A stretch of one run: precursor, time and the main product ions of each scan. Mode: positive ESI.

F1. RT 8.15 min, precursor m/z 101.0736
83.0866 23
84.0800 4
98.0107 5
101.0725 100

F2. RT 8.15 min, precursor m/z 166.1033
80.0557 6
84.0357 4
108.0674 6
123.0913 3
124.0874 85
125.0879 20
126.0707 5
140.0704 4
148.0925 9
149.0882 4
166.0998 100

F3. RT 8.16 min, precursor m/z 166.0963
124.0900 100
125.0695 6
125.0863 4
148.0870 10
149.0808 5

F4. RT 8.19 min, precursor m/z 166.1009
107.0605 7
123.0919 4
124.0891 82
125.0827 7
148.0893 5
166.1017 100

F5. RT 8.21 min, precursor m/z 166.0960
107.0539 5
124.0888 92
125.0807 4
125.0922 4
148.0875 6
166.0999 100

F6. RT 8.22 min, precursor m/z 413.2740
80.9494 3
104.0101 4
109.1042 11
138.0620 4
147.1230 5
179.9806 3
211.0405 5
214.1427 3
216.9202 4
218.9226 7
226.9519 7
240.1301 3
248.1339 5
265.9660 3
286.9968 3
301.1512 4
303.2029 3
321.9669 4
335.2574 3
343.1477 3
345.2047 5
366.8992 3
409.3355 4
413.2735 100

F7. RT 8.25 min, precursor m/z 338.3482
81.0710 7
83.0863 3
86.0602 5
93.0725 7
95.0915 6
97.1051 8
111.0806 3
113.1000 3
115.0749 3
121.1051 6
125.0338 4
128.1093 4
135.1206 6
139.1120 7
162.9062 4
167.1469 5
171.1562 3
198.1866 5
226.1940 3
239.2465 3
279.1635 3
296.2966 4
303.3148 11
304.3119 3
321.3283 11
322.3257 5
336.1865 5
338.3481 100

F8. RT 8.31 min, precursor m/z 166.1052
107.0588 4
124.0884 86
125.0873 3
148.0888 7
151.0112 4
166.1013 100

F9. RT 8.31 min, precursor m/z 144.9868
85.0396 4
104.0465 13
121.9678 100
123.9637 6
131.9623 13
144.9852 19

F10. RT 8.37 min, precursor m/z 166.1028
84.0445 6
124.0885 100
125.0847 5
148.0859 13
166.1000 89

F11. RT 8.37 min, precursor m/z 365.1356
87.0833 39
89.0619 32
90.9761 100
110.0737 31
147.1186 27
158.9674 72
168.0416 16
169.0336 20
184.8841 21
188.0471 23
189.9881 30
191.0694 23
195.0722 26
205.0865 30
226.9571 63
262.1219 20
267.2636 24
308.1620 23
310.2912 16
322.8279 29
329.1403 30
349.2118 29
363.1439 21
363.2626 20

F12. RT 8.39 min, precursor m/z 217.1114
80.9462 11
120.0768 7
137.1058 7
162.0563 5
170.1208 9
174.1109 5
200.1249 7
217.1095 100

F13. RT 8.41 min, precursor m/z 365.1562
90.9763 58
116.9658 49
125.0970 24
151.1023 26
158.9627 40
164.0814 40
184.0814 43
184.8844 56
186.8959 32
210.1109 33
223.0992 36
226.9594 100
242.8515 49
296.8754 33
301.0323 36
309.1350 36
360.8200 24
363.2053 35

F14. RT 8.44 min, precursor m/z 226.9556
85.1034 6
90.9785 100
113.0652 7
128.0800 7
140.9606 11
143.0007 6
143.9648 13
158.9673 20
161.9498 10
167.0839 8
184.9879 5

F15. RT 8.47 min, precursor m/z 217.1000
80.9454 100
90.9806 71
114.9310 33
149.0863 52
157.0591 55
175.0988 43
199.0869 47

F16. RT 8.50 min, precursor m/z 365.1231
83.0844 29
97.0649 39
98.9647 50
149.0479 24
158.9648 50
159.9715 45
168.0279 28
170.9596 26
182.9122 41
184.8910 62
193.1164 29
213.9767 32
216.9322 34
226.9521 100
243.1123 34
244.1023 28
251.0908 45
252.8800 29
258.9986 26
279.1581 32
282.0023 30
296.9116 36
320.8497 26
320.8868 34
363.2890 22

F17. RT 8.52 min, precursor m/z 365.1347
90.9777 9
117.0925 6
145.0857 3
149.0205 3
149.0433 4
158.9694 4
165.1235 5
184.8882 18
189.0095 5
195.9705 6
210.9180 5
226.9524 9
238.1125 3
241.1126 4
296.8986 4
308.1103 4
311.1479 3
325.0924 3
363.1743 3
363.2094 3
365.1347 100

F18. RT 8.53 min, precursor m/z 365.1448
80.9473 38
90.9800 34
107.9678 17
123.0407 20
133.0754 19
162.9971 15
175.0677 23
177.0758 15
182.8939 16
184.8878 42
185.8865 18
226.9517 100
252.8736 23
262.8875 22
264.8566 16
268.1438 18
275.1112 16
281.0735 20
286.8566 27
289.0969 24
298.9819 24
319.9102 17
322.1788 27
337.0925 28
337.1601 21
363.1133 16
363.1656 26
363.3085 24

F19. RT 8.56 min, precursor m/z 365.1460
90.9756 100
109.0978 25
140.9534 20
159.1958 17
178.0822 22
179.1099 25
184.8896 70
205.1221 16
226.9058 16
226.9488 40
235.1328 29
241.1205 42
242.8534 16
243.1126 38
252.8785 48
278.1657 20
293.1400 33
305.1689 20
307.0232 16
324.2008 20
335.2765 32
336.9104 25
346.2035 17
360.1501 17
363.0648 23

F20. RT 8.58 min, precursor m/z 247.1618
80.9478 6
84.9327 6
124.0845 100
148.0866 9
163.1218 6
164.9037 4
165.1147 5
205.0792 4
247.1636 12

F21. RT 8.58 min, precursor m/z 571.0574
117.0910 16
155.0694 11
157.1246 11
168.0373 16
183.9588 14
184.8967 11
209.1375 12
233.0254 28
237.1401 12
249.1148 15
262.8599 11
264.2622 20
286.2457 20
298.2629 10
300.9754 10
306.9041 13
323.1109 12
324.8168 13
368.7818 12
409.7888 18
451.0680 11
480.7870 14
533.3393 12
539.5563 11
568.5621 16
569.2699 21
569.4512 25
571.0519 100

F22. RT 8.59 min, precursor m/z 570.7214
87.9754 18
117.0846 29
149.0663 30
226.9501 21
235.9054 19
248.1689 24
256.9667 21
264.2679 21
267.8463 25
273.1829 23
283.2604 33
287.1540 18
336.9328 23
337.0988 27
339.2955 31
349.1559 19
385.9648 20
429.2910 22
455.2641 19
484.8725 27
509.4977 22
524.6978 20
526.3376 19
541.5115 19
567.3901 20
568.2635 34
568.5774 23
570.7141 100

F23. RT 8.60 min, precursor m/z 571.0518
81.0316 33
115.0747 9
117.0926 14
151.1015 6
175.1363 10
186.1240 14
215.1637 7
226.9570 7
233.1783 10
254.1136 7
263.9489 6
284.8143 6
300.2926 8
301.2708 6
307.3012 7
346.3006 6
346.7984 6
387.8595 6
478.2794 6
487.3964 6
496.3262 6
502.9582 7
513.2507 6
513.4578 7
527.3663 7
537.1127 7
568.3759 8
571.0535 100

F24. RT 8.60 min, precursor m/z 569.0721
81.0304 52
100.1115 30
117.0890 100
175.1248 59
183.2089 32
185.1327 38
226.9487 52
244.1605 97
247.8329 55
267.1813 42
282.2939 42
283.7065 43
284.8124 41
296.8893 35
300.2908 33
300.3153 35
310.3082 39
313.1995 33
337.0926 52
343.9998 35
374.8102 30
408.9377 29
427.3111 28
430.2717 31
525.2077 29
566.5975 40
567.3633 64
567.5681 32

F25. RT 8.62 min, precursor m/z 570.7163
87.0416 3
89.0613 3
117.0906 6
157.1021 3
186.1201 5
195.9742 3
204.1615 4
213.1133 3
215.1381 6
228.8234 3
233.1772 7
234.1730 3
305.8668 4
306.2017 3
340.2928 3
365.1421 4
409.2331 4
409.2680 3
409.7648 3
429.2788 4
475.4965 3
521.6691 3
546.7237 3
551.4615 3
567.8662 4
568.3990 4
568.5763 6
570.7220 100

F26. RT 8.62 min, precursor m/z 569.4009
81.0280 68
87.0420 78
152.0803 33
168.0416 35
175.1347 60
199.1688 35
203.0643 32
214.1285 32
226.9460 36
233.1743 33
242.8417 41
282.2844 82
284.8218 38
302.1329 32
307.0951 47
310.3054 56
313.1664 38
326.9927 41
332.1173 35
369.1917 38
389.1545 32
399.2090 44
408.0044 36
516.5020 45
525.0134 44
567.8586 100

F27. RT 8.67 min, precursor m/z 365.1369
80.9486 6
89.9280 7
90.9745 10
97.0626 6
131.0869 3
143.0027 4
149.1286 4
158.9615 15
168.0399 5
183.1004 3
184.8914 6
207.0887 5
214.0067 3
219.1022 4
226.9523 18
242.8416 5
243.1000 3
243.8556 4
250.8631 4
252.8768 4
255.2088 5
305.1375 3
309.1270 4
347.2999 3
363.1409 3
365.1365 100

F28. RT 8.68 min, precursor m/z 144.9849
85.0396 5
121.9652 100
123.9691 4
131.9617 12
144.9812 30

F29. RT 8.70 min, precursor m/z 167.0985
85.0432 6
107.0631 5
108.0613 5
124.0865 100
125.0874 17
148.0731 5
149.0229 5
150.0629 6
167.0972 33

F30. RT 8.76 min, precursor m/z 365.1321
84.0849 3
90.9774 11
107.9656 3
137.0634 3
140.9982 4
158.9620 5
184.8867 5
196.8434 4
225.0004 4
225.1052 2
226.9425 6
230.0140 2
277.0099 2
281.1400 4
307.1379 3
320.8702 3
349.2252 3
361.7033 3
363.1559 4
365.1366 100

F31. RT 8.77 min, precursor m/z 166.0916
83.0601 5
84.0434 7
124.0586 5
124.0869 100
125.0752 4
125.0965 4
127.1046 6
148.0887 14

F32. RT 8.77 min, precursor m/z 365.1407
83.0863 4
90.9754 7
106.0352 3
137.0423 4
158.9638 13
179.0826 3
184.8945 2
226.9521 11
228.9228 3
234.0745 2
252.8846 2
253.8576 3
277.1319 2
284.2894 2
290.1317 2
303.1580 2
307.1293 2
312.1057 3
348.0439 2
352.8614 2
358.7110 2
359.3500 2
361.3645 3
362.0289 2
363.1414 3
363.1864 5
363.2608 3
365.1361 100

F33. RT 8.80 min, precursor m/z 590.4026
81.0301 11
99.0778 6
117.0895 14
175.1339 10
215.1485 5
244.1659 4
247.8340 4
273.1854 4
587.4984 11
587.5495 100
588.3953 7
588.5527 41
590.4031 95

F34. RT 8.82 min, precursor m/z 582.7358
81.0302 100
87.0431 41
88.0471 33
90.9777 66
117.0900 59
121.1038 30
168.0416 37
170.0930 32
175.1347 78
177.1174 53
184.8874 30
186.1205 53
216.9226 32
226.9553 31
265.9118 29
267.1679 34
273.1899 80
283.2715 30
301.2012 33
302.2247 53
340.2306 38
353.9350 44
447.2979 33
471.3034 31
494.9084 35
533.3374 29
536.8887 37
579.9014 40

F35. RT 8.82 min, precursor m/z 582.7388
81.0316 93
87.0454 51
117.0863 100
118.0961 63
146.1145 37
175.1287 46
186.1220 48
204.1528 34
229.1543 56
233.1728 87
252.1702 62
253.8564 68
273.1948 80
282.2800 53
299.1379 33
302.2075 56
313.2094 46
339.0852 33
349.1956 49
369.2599 34
388.8546 34
399.9279 34
458.4995 41
464.8501 47
465.0026 36
471.9311 34
536.9059 41
579.9101 36

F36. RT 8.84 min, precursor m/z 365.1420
90.9781 100
99.0789 20
101.0776 24
125.1039 17
126.0289 23
139.0368 13
154.0990 13
158.9617 15
163.0745 10
177.0918 12
181.0512 12
181.0841 15
184.8880 26
199.8890 32
207.0991 16
207.2084 18
212.0834 12
226.9556 41
243.8533 18
252.8774 29
266.1063 15
296.9063 12
303.0987 11
305.1627 13
320.9650 13
349.3483 12
350.3488 16
363.1818 13

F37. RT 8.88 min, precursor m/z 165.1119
80.9479 4
83.0592 10
107.0581 20
124.0860 100
125.0718 9
125.1005 7
126.0524 5
141.9776 7
148.0880 27
149.0833 6
165.1140 81

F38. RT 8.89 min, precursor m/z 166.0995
84.0419 9
107.0591 5
124.0864 100
125.0901 12
148.0829 10
149.0851 5
150.0696 5
151.0092 4
166.0977 90

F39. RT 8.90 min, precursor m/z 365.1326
80.9485 3
90.9763 15
123.0836 4
124.0954 3
158.9639 5
166.0673 3
181.0725 2
184.8860 3
186.0444 3
195.1086 4
220.0372 3
226.9534 14
231.0587 3
252.8914 3
277.1427 2
296.9113 2
322.1295 2
363.2002 2
365.1345 100

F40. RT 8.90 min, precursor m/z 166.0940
83.0628 8
84.0433 5
124.0863 100
125.0683 7
125.0918 5
149.0822 5
166.0973 100

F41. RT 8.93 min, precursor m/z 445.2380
80.9472 5
90.9750 7
148.0088 5
151.0778 6
158.9814 5
170.9409 5
172.9626 5
173.0797 5
179.0687 6
207.0731 7
208.0809 4
226.9540 4
232.9891 4
241.0257 5
243.9372 4
252.8769 6
259.0071 4
291.0010 5
305.2103 5
341.1909 4
346.0522 4
399.2355 17
426.3223 7
427.2180 4
443.2267 4
443.2634 9
443.3278 49
445.2371 100

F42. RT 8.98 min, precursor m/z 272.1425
122.0945 17
124.0892 14
131.0576 10
134.0901 12
135.0044 24
148.0864 40
212.1393 12
214.0967 14
217.0465 12
230.1148 17
230.1415 71
231.1252 17
231.1481 15
232.1269 17
254.1176 10
256.2668 25
267.9397 11
269.8460 12
270.2765 100
270.3075 23

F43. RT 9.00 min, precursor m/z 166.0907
84.0402 6
123.0882 5
124.0863 100
125.0736 19
148.0862 22
150.0658 6

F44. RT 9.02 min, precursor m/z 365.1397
90.9418 3
90.9621 3
90.9780 4
123.0798 3
148.0016 2
154.0716 2
158.9610 16
163.0001 3
169.0377 2
184.8865 5
195.1211 2
224.0655 2
226.9484 6
227.9560 3
230.9855 2
237.1424 1
243.1061 2
244.1006 1
248.9910 3
252.8794 2
295.9178 3
297.1339 3
298.0233 2
317.2163 2
320.8706 2
332.1972 2
337.1283 2
365.1352 100

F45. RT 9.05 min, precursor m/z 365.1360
90.9744 2
97.0269 2
105.0419 2
111.1150 2
123.0432 2
151.0891 2
158.9675 3
164.0635 2
175.0146 2
181.9468 2
184.8869 2
216.9205 2
221.0882 1
222.0948 2
223.0647 2
226.9525 10
227.9502 2
251.0907 1
252.8719 1
255.1208 1
281.1242 1
292.0032 1
294.9456 1
295.9415 2
296.9594 1
307.2132 1
363.1689 3
365.1363 100

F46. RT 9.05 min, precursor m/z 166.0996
81.0437 5
83.0603 10
107.0591 6
124.0868 100
125.0834 10
148.0851 14
166.0982 98

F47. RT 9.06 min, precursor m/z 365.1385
87.9730 2
90.9749 9
140.0677 2
141.0909 2
152.0088 2
158.9597 5
168.0397 2
169.0037 2
177.1602 2
179.0723 2
184.8882 5
197.9752 3
199.9950 2
210.8867 3
217.1124 3
217.1676 3
226.9526 11
227.9603 3
230.9458 2
252.8688 7
299.1166 3
303.0930 2
307.1419 3
321.9879 2
363.0124 4
363.1626 2
363.2433 2
365.1349 100

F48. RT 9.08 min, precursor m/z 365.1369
90.9623 3
90.9753 3
105.0278 2
151.0967 2
158.9623 4
170.0275 3
179.0733 3
181.0885 2
184.8891 2
187.0428 2
193.0798 3
195.9742 2
203.0893 2
219.0499 2
226.9522 21
237.1079 2
243.2064 2
272.2053 2
296.8535 2
319.1441 2
320.8676 3
321.1523 2
324.1820 3
347.2599 4
348.1645 3
363.1809 3
363.2719 4
365.1346 100

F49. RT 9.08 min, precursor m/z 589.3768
587.5494 100

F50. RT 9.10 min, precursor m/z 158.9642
90.9768 100
108.9846 5
141.1001 7

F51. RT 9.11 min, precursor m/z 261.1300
126.0342 8
161.0564 6
178.8511 9
182.0709 9
191.0670 6
202.9894 13
261.1296 100

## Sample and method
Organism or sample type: Homo sapiens
Acquired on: impact
Preparation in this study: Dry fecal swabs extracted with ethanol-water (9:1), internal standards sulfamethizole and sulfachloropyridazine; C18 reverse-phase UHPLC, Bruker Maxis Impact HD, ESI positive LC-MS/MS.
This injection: material: feces; extract: ethanol-water (9:1); clinical group: healthy; method: C18 reverse phase, ESI positive, Maxis Impact HD; time: day 6
Title: Malawi Legume Study
Tags: Stool, metabolomics
Accession: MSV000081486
